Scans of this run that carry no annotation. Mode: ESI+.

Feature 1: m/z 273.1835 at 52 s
1) (105.043, 100)
2) (273.182, 96)
3) (185.089, 62)
4) (136.951, 23)
5) (106.049, 16)
6) (203.099, 14)
7) (103.027, 9)
8) (154.965, 8)
9) (186.089, 8)
10) (84.929, 8)

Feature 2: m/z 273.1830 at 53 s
1) (105.043, 100)
2) (273.185, 95)
3) (136.953, 24)
4) (185.087, 23)
5) (154.964, 21)
6) (81.014, 11)
7) (106.047, 11)
8) (152.925, 10)
9) (188.946, 6)
10) (174.879, 6)

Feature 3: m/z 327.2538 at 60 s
1) (268.177, 100)
2) (250.166, 30)
3) (114.030, 17)
4) (102.028, 16)
5) (269.180, 14)
6) (107.058, 13)
7) (180.083, 11)
8) (170.936, 10)
9) (93.042, 9)
10) (95.058, 8)

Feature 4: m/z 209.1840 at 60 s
1) (139.100, 100)
2) (209.184, 58)
3) (69.012, 18)
4) (84.930, 8)
5) (171.885, 8)
6) (140.102, 7)
7) (158.985, 7)
8) (142.991, 5)
9) (207.171, 4)
10) (134.954, 4)

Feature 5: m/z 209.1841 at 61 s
1) (139.099, 100)
2) (209.184, 39)
3) (69.012, 21)
4) (84.931, 9)
5) (140.104, 6)
6) (158.987, 5)
7) (153.870, 4)
8) (139.061, 3)
9) (153.124, 3)
10) (160.981, 3)

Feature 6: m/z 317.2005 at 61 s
1) (145.080, 100)
2) (119.060, 100)
3) (105.043, 97)
4) (177.072, 87)
5) (107.060, 81)
6) (131.061, 72)
7) (185.116, 72)
8) (157.079, 70)
9) (162.952, 66)
10) (147.057, 66)

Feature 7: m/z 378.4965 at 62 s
1) (339.184, 100)
2) (340.184, 12)
3) (275.112, 9)
4) (245.918, 9)
5) (130.976, 8)
6) (105.042, 8)
7) (376.226, 7)
8) (200.935, 7)
9) (248.901, 6)
10) (147.094, 5)

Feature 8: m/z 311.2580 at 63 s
1) (252.181, 100)
2) (234.169, 20)
3) (136.952, 18)
4) (164.086, 16)
5) (107.059, 15)
6) (253.183, 13)
7) (86.030, 10)
8) (79.025, 9)
9) (149.110, 8)
10) (98.031, 8)

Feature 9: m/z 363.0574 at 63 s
1) (281.128, 100)
2) (245.150, 64)
3) (283.128, 43)
4) (363.057, 19)
5) (361.058, 15)
6) (152.075, 13)
7) (282.132, 13)
8) (246.154, 10)
9) (153.078, 8)
10) (284.129, 6)

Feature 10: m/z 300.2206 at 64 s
1) (300.222, 100)
2) (230.139, 35)
3) (202.106, 25)
4) (105.044, 16)
5) (162.956, 11)
6) (188.088, 8)
7) (142.055, 6)
8) (222.091, 6)
9) (157.078, 6)
10) (121.076, 6)

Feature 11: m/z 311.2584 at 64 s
1) (252.181, 100)
2) (234.169, 20)
3) (107.059, 17)
4) (164.086, 16)
5) (86.031, 15)
6) (253.185, 14)
7) (98.032, 11)
8) (124.051, 9)
9) (93.042, 9)
10) (79.024, 8)

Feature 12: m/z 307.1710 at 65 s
1) (307.168, 100)
2) (105.043, 92)
3) (252.181, 42)
4) (136.951, 39)
5) (185.089, 24)
6) (154.962, 15)
7) (164.087, 15)
8) (79.024, 14)
9) (106.047, 13)
10) (93.041, 10)

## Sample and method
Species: Cyanobacteria
Instrument: maXis
Method: C18 reversed phase, ESI, maXis Q-TOF
Project: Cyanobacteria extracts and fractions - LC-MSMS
